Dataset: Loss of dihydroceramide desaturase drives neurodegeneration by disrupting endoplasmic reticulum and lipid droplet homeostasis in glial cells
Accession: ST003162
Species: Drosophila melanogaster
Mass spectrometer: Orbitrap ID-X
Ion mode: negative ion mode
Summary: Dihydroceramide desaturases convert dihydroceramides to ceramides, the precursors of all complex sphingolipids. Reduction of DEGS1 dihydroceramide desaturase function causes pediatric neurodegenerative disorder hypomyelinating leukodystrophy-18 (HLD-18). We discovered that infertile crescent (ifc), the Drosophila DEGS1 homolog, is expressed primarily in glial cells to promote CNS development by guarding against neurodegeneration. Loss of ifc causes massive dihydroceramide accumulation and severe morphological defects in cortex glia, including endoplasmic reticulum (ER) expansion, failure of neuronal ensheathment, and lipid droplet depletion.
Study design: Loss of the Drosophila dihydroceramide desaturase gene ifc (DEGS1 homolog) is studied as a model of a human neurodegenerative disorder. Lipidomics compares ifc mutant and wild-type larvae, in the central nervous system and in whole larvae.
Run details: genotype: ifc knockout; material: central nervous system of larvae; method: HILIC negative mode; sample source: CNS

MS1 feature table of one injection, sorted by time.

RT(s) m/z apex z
672 548.868 6.7e3 -
672 93.019 5.3e3 -
672 230.914 4.4e3 -
672 112.004 3.1e3 -
672 144.020 2.9e3 -
672 115.051 2.8e3 -
672 158.950 2.7e3 -
672 123.056 2.6e3 -
672 196.867 2.6e3 -
672 87.045 2.5e3 -
672 165.030 2.4e3 -
672 138.935 2.2e3 -
672 122.025 2.2e3 -
672 135.020 2.1e3 -
674 116.035 1.2e4 -
674 99.019 9.1e3 -
674 128.034 5.4e3 -
674 157.123 4.2e3 -
674 100.040 3.5e3 -
674 141.030 3.2e3 -
674 374.879 2.5e3 -
674 200.953 2.5e3 -
674 107.050 2.3e3 -
674 194.869 2.1e3 -
674 156.057 2.1e3 -
676 570.849 3.4e3 -
676 127.015 2.4e3 -
676 146.025 2.0e3 -
676 217.022 1.9e3 -
676 113.024 1.8e3 -
676 160.015 1.8e3 -
677 164.071 3.3e3 -
677 81.046 2.1e3 -
677 153.030 1.8e3 -
677 170.997 1.8e3 -
679 130.087 2.3e4 -
679 95.025 8.1e3 -
679 144.975 6.3e3 -
679 107.025 5.3e3 -
679 138.031 5.3e3 -
679 109.041 5.0e3 -
679 133.041 4.0e3 -
679 111.056 3.9e3 -
679 171.103 3.2e3 -
679 110.025 3.0e3 -
679 105.046 2.7e3 -
679 134.061 2.0e3 -
679 123.020 1.9e3 -
681 101.024 8.1e3 -
681 74.994 5.2e3 -
681 106.041 4.2e3 -
681 159.031 4.0e3 -
681 143.035 3.0e3 -
681 194.906 2.9e3 -
681 129.019 2.6e3 -
681 115.040 2.4e3 -
685 112.040 3.9e3 -
685 108.020 3.1e3 -
685 93.035 2.7e3 -
685 96.045 2.0e3 -
685 118.030 1.9e3 -
687 78.959 6.9e3 -
687 157.123 4.4e3 -
687 136.040 3.2e3 -
687 107.050 2.6e3 -
687 90.970 2.3e3 -
687 135.020 2.1e3 -
687 212.912 2.1e3 -
689 157.052 9.7e3 -
689 255.229 8.3e3 -
689 100.040 3.6e3 -
689 110.025 3.5e3 -
689 144.020 3.1e3 -
691 134.047 1.2e4 -
691 87.009 9.9e3 -
691 117.019 4.8e3 -
691 87.045 3.2e3 -
691 86.025 3.2e3 -
691 129.019 2.8e3 -
691 147.030 2.2e3 -
691 155.036 2.1e3 -
691 143.036 2.0e3 -
691 146.036 1.9e3 -
691 156.041 1.9e3 -
693 89.024 1.8e4 -
693 68.014 1.6e4 -
693 121.029 6.9e3 -
693 114.936 6.7e3 -
693 95.980 6.6e3 -
693 78.959 5.9e3 -
693 96.009 5.5e3 -
693 138.031 5.2e3 -
693 102.056 5.1e3 -
693 116.025 5.0e3 -
693 130.051 4.6e3 -
693 94.993 4.3e3 -
693 118.041 4.2e3 -
693 159.031 3.9e3 -
693 108.020 3.7e3 -
693 127.051 3.7e3 -
693 394.872 3.3e3 -
693 139.051 3.3e3 -
693 115.040 3.0e3 -
693 120.057 3.0e3 -
693 116.934 3.0e3 -
693 155.046 3.0e3 -
693 98.967 2.9e3 -
693 123.056 2.8e3 -
693 103.015 2.8e3 -
693 138.935 2.5e3 -
693 81.046 2.4e3 -
693 122.025 2.4e3 -
693 127.897 2.2e3 -
693 108.045 2.1e3 -
693 129.039 1.9e3 -
693 84.009 1.9e3 -
693 72.993 1.8e3 -
695 92.022 8.2e3 -
695 125.899 5.0e3 -
695 148.052 3.4e3 -
695 115.051 2.3e3 -
695 185.082 2.2e3 -
695 170.997 2.1e3 -
695 127.015 2.1e3 -
695 123.020 1.8e3 -
697 135.045 9.6e3 -
697 234.936 6.9e3 -
697 194.906 4.9e3 -
697 76.970 4.1e3 -
697 141.030 3.4e3 -
697 187.097 2.0e3 -
697 129.030 1.8e3 -
699 157.052 1.1e4 -
699 142.051 5.4e3 -
699 159.031 4.4e3 -
699 176.961 3.7e3 -
699 112.004 3.6e3 -
699 158.950 3.1e3 -
699 154.026 2.8e3 -
699 87.045 2.6e3 -
699 93.035 2.5e3 -
699 143.108 2.2e3 -
699 150.056 2.2e3 -
699 592.832 2.2e3 -
699 73.029 2.1e3 -
700 82.030 1.4e4 -
700 548.869 6.2e3 -
700 75.009 4.0e3 -
700 142.041 3.5e3 -
700 85.029 2.9e3 -
700 138.935 2.4e3 -
700 81.046 2.2e3 -
700 162.031 2.2e3 -
702 118.051 5.8e3 -
702 109.041 4.7e3 -
702 133.041 3.9e3 -
702 94.993 3.5e3 -
702 129.056 2.7e3 -
702 160.025 2.4e3 -
702 157.949 2.1e3 -
702 131.036 1.9e3 -
704 107.025 5.0e3 -
704 173.494 4.5e3 -
704 196.935 4.4e3 -
704 124.040 3.5e3 -
706 394.885 7.5e3 -
706 125.900 6.3e3 -
706 164.072 3.8e3 -
706 570.850 3.8e3 -
706 101.036 1.8e3 -
708 92.025 8.7e3 -
708 93.000 7.9e3 -
708 132.020 6.2e3 -
708 416.867 5.8e3 -
708 102.020 4.8e3 -
708 159.031 4.3e3 -
708 172.063 4.2e3 -
708 111.056 3.8e3 -
708 175.960 3.3e3 -
708 139.051 2.9e3 -
708 154.026 2.8e3 -
708 146.025 2.1e3 -
710 99.019 8.8e3 -
710 114.936 6.6e3 -
710 171.068 4.1e3 -
710 94.993 4.0e3 -
710 438.849 3.7e3 -
710 100.040 3.2e3 -
710 87.045 2.7e3 -
710 460.831 2.6e3 -
710 122.036 2.3e3 -
710 113.024 2.2e3 -
710 158.082 1.8e3 -
712 100.985 2.1e4 -
712 138.031 4.8e3 -
712 102.056 4.3e3 -
712 96.009 3.9e3 -
712 112.040 3.4e3 -
712 132.057 3.1e3 -
712 135.945 3.1e3 -
712 162.031 2.9e3 -
712 93.035 2.4e3 -
712 125.024 1.9e3 -
714 558.795 1.8e3 -
716 84.990 4.7e3 -
716 479.832 3.3e3 -
716 140.965 2.3e3 -
718 228.927 2.2e4 -
718 164.977 6.7e3 -
718 145.978 6.6e3 -
718 446.848 3.0e3 -
718 642.781 2.7e3 -
720 162.956 1.2e4 -
720 536.814 5.6e3 -
720 76.970 4.8e3 -
720 81.991 3.3e3 -
720 685.778 2.9e3 -
720 128.980 2.7e3 -
720 246.930 2.1e3 -
721 400.858 1.7e4 -
721 173.495 1.2e4 -
721 204.970 8.5e3 -
721 400.855 8.3e3 -
721 348.388 7.9e3 2
721 824.718 6.7e3 -
721 665.779 6.1e3 -
721 340.882 5.8e3 -
721 373.868 5.6e3 -
721 416.842 5.0e3 -
721 470.845 5.0e3 -
721 99.006 4.5e3 -
721 125.981 4.4e3 -
721 228.922 4.2e3 -
721 718.754 4.1e3 -
721 356.903 4.0e3 -
721 310.936 4.0e3 -
721 137.036 4.0e3 -
721 465.858 3.7e3 -
721 470.840 3.6e3 -
721 133.041 3.6e3 -
721 402.884 3.3e3 -
721 468.856 3.1e3 -
721 199.170 2.9e3 -
721 295.404 2.8e3 -
721 558.797 1.9e3 -
721 124.001 1.8e3 -
721 791.738 1.8e3 -
721 99.044 1.8e3 -
723 187.955 2.1e4 -
723 190.955 2.0e4 -
723 256.927 1.7e4 -
723 277.925 1.6e4 -
723 84.991 1.5e4 -
723 253.927 1.4e4 -
723 164.978 1.3e4 -
723 359.892 1.2e4 -
723 237.932 1.1e4 -
723 718.765 1.1e4 -
723 314.900 1.0e4 -
723 430.851 9.1e3 -
723 364.878 8.5e3 -
723 559.817 8.2e3 -
723 98.022 7.7e3 -
723 270.943 7.4e3 -
723 399.884 7.1e3 -
723 203.987 6.9e3 -
723 362.891 6.6e3 -
723 181.052 5.7e3 -
723 230.948 5.3e3 -
723 453.851 5.2e3 -
723 426.851 5.0e3 -
723 99.007 4.9e3 -
723 654.791 4.9e3 -
723 579.813 4.7e3 -
723 652.793 4.7e3 -
723 147.961 4.7e3 -
723 309.952 4.6e3 -
723 376.907 3.9e3 -
723 131.968 3.8e3 -
723 930.695 3.7e3 -
723 75.009 3.6e3 -
723 127.015 3.2e3 -
723 144.057 3.2e3 -
723 118.041 3.0e3 -
723 180.958 3.0e3 -
723 258.908 2.5e3 -
723 101.988 2.4e3 -
723 222.915 2.2e3 -
723 482.873 2.1e3 -
723 83.724 2.0e3 -
723 262.907 2.0e3 -
723 142.996 1.9e3 -
723 136.077 1.8e3 -
725 546.828 2.2e4 -
725 824.731 1.6e4 -
725 293.920 1.5e4 -
725 484.853 1.4e4 -
725 163.994 1.2e4 -
725 166.953 1.1e4 1
725 227.948 1.1e4 -
725 96.987 7.7e3 -
725 343.897 7.3e3 -
725 96.970 7.2e3 -
725 269.959 7.1e3 -
725 401.371 6.4e3 -
725 320.887 6.0e3 -
725 393.865 5.6e3 -
725 368.385 5.6e3 2
725 125.981 5.6e3 -
725 484.849 5.5e3 -
725 81.991 5.2e3 -
725 122.964 5.0e3 -
725 76.970 5.0e3 -
725 665.783 4.9e3 -
725 128.980 4.7e3 -
725 116.025 4.4e3 -
725 94.013 3.9e3 -
725 109.041 3.8e3 -
725 140.976 3.2e3 -
725 68.089 2.8e3 -
725 180.960 2.2e3 -
725 157.087 1.9e3 -
725 73.726 1.9e3 -
727 140.978 2.4e4 -
727 100.983 1.5e4 -
727 218.921 1.3e4 -
727 294.896 1.2e4 -
727 236.931 1.2e4 -
727 173.493 1.1e4 -
727 324.885 1.0e4 -
727 228.925 1.0e4 -
727 296.920 9.5e3 -
727 298.906 9.1e3 -
727 628.773 7.7e3 -
727 228.958 7.2e3 -
727 536.817 5.1e3 -
727 280.921 5.0e3 -
727 356.905 4.8e3 -
727 250.940 4.3e3 -
727 168.973 4.1e3 -
727 124.040 4.1e3 -
727 150.960 4.0e3 -
727 107.025 3.8e3 -
727 100.040 3.6e3 -
727 85.029 3.3e3 -
727 590.818 3.2e3 -
727 500.823 3.2e3 -
727 166.950 3.2e3 -
727 302.903 2.6e3 -
727 103.015 2.6e3 -
727 302.891 2.4e3 -
727 124.983 2.4e3 -
727 145.983 2.3e3 -
727 242.945 2.1e3 -
727 134.973 1.8e3 -
727 468.842 1.8e3 -
728 355.873 9.9e3 -
728 408.857 9.6e3 -
728 456.833 9.6e3 -
728 375.870 9.3e3 -
728 522.809 8.7e3 -
728 166.054 7.3e3 -
728 562.801 5.9e3 -
728 244.901 5.1e3 -
728 120.057 3.5e3 -
728 112.040 3.1e3 -
728 401.852 1.8e3 -
730 456.836 1.0e4 -
730 182.928 1.0e4 -
730 134.047 8.6e3 -
730 160.948 7.8e3 -
730 284.899 6.8e3 -
730 288.896 5.8e3 -
730 206.911 4.5e3 -
730 102.020 4.0e3 -
730 130.041 3.8e3 -
730 157.123 3.6e3 -
730 95.986 3.2e3 -
730 127.897 2.3e3 -
730 309.894 2.2e3 -
730 383.856 1.8e3 -
732 178.934 2.1e4 -
732 116.958 2.1e4 1
732 244.902 5.7e3 -
732 138.940 5.1e3 -
732 107.934 5.0e3 -
732 432.817 4.6e3 -
732 246.904 4.5e3 -
732 142.051 3.4e3 -
732 90.971 3.4e3 -
732 140.939 2.5e3 -
732 312.876 2.2e3 -
732 166.936 2.2e3 -
732 118.918 2.0e3 -
732 272.901 1.9e3 -
732 363.860 1.9e3 -
734 260.880 8.1e3 -
734 326.852 5.8e3 -
734 184.929 5.2e3 -
734 366.845 4.6e3 -
